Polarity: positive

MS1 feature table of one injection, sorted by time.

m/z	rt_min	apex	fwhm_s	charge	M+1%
145.932	8.98	1.0e1	4	-	-
219.019	8.98	5.1e0	5	-	-
131.972	8.99	7.1e0	2	-	-
420.238	9.00	1.0e1	4	-	-
109.518	9.00	5.1e0	4	-	-
425.140	9.01	1.4e1	5	-	-
242.887	9.01	5.5e0	4	-	-
474.252	9.01	4.2e1	10	-	-
466.219	9.01	4.2e1	6	-	-
486.094	9.01	2.1e1	7	-	-
114.968	9.01	7.1e0	4	-	-
149.019	9.01	5.4e0	4	-	-
110.021	9.02	3.8e1	48	-	-
100.509	9.02	2.9e1	7	1	14
105.073	9.03	4.1e1	12	-	-
404.211	9.03	3.5e1	10	-	-
425.147	9.03	1.2e1	6	-	-
110.524	9.03	6.1e0	3	-	-
130.968	9.04	3.9e1	6	-	-
115.967	9.05	1.9e1	2	-	-
112.961	9.06	1.2e1	7	-	-
100.512	9.07	2.1e1	17	-	-
169.976	9.07	1.9e1	11	-	-
143.964	9.07	1.7e1	9	-	-
487.097	9.07	1.1e1	6	-	-
101.016	9.07	5.1e0	4	-	-
201.012	9.08	3.3e1	18	-	-
112.521	9.08	1.2e1	10	-	-
112.968	9.08	1.1e1	4	-	-
117.961	9.09	8.1e0	4	-	-
184.986	9.11	2.0e1	14	-	-
114.969	9.11	1.2e1	4	-	-
100.017	9.11	7.1e0	6	-	-
147.069	9.12	5.1e0	5	-	-
130.972	9.13	4.1e1	6	-	-
159.967	9.13	1.3e1	7	-	-
149.020	9.14	7.1e0	5	-	-
101.072	9.14	6.0e0	3	-	-
242.879	9.14	4.1e0	4	-	-
184.994	9.16	1.6e1	4	-	-
141.005	9.17	7.1e0	8	-	-
182.982	9.18	3.1e1	7	-	-
466.231	9.18	2.5e1	9	-	-
185.990	9.18	1.8e1	3	-	-
111.521	9.18	1.7e1	10	-	-
158.004	9.18	9.1e0	4	-	-
303.901	9.19	8.4e0	3	-	-
176.968	9.19	5.1e0	4	-	-
115.968	9.21	2.3e1	9	-	-
184.984	9.23	1.5e1	5	-	-
145.934	9.23	1.0e1	6	-	-
114.969	9.23	7.0e0	5	-	-
155.002	9.23	4.1e1	12	-	-
111.985	9.23	2.4e1	8	-	-
100.508	9.23	2.1e1	7	-	-
288.313	9.23	5.1e0	3	-	-
121.066	9.24	2.0e1	6	-	-
117.964	9.24	1.6e1	4	-	-
303.891	9.24	1.1e1	4	-	-
107.069	9.24	4.1e0	6	-	-
410.179	9.25	1.0e1	6	-	-
488.268	9.25	7.1e0	5	-	-
110.521	9.26	5.1e0	5	-	-
130.968	9.27	3.5e1	7	-	-
121.074	9.28	1.5e1	3	-	-
112.963	9.28	1.1e1	8	-	-
137.993	9.28	9.9e0	4	-	-
486.098	9.28	9.1e0	7	-	-
487.096	9.28	9.1e0	3	-	-
467.224	9.28	8.1e0	5	-	-
126.967	9.28	6.1e0	3	-	-
420.214	9.28	5.1e0	5	-	-
153.006	9.28	4.1e0	5	-	-
223.999	9.29	7.1e0	3	-	-
111.520	9.30	1.8e1	7	-	-
112.516	9.30	8.3e0	5	-	-
184.988	9.31	1.6e1	6	-	-
149.026	9.31	5.1e0	5	-	-
158.006	9.32	1.4e1	3	-	-
301.892	9.32	4.1e0	4	-	-
113.012	9.33	5.2e0	5	-	-
182.988	9.34	4.3e1	25	-	-
186.959	9.34	3.2e1	9	-	-
103.958	9.34	5.1e0	6	-	-
101.008	9.34	5.1e0	5	-	-
117.957	9.35	8.9e0	7	-	-
259.898	9.35	4.1e0	4	-	-
154.998	9.36	3.5e1	3	-	-
171.998	9.36	1.0e1	5	-	-
433.253	9.36	5.1e0	4	-	-
102.026	9.37	5.9e0	3	-	-
183.997	9.37	5.9e0	7	-	-
117.935	9.37	5.1e0	5	-	-
163.991	9.37	4.1e0	7	-	-
199.992	9.39	7.1e0	3	-	-
303.890	9.40	9.1e0	5	-	-
102.036	9.40	4.1e0	5	-	-
245.889	9.41	4.8e0	5	-	-
126.974	9.42	5.1e0	3	-	-
111.987	9.43	1.2e1	6	-	-
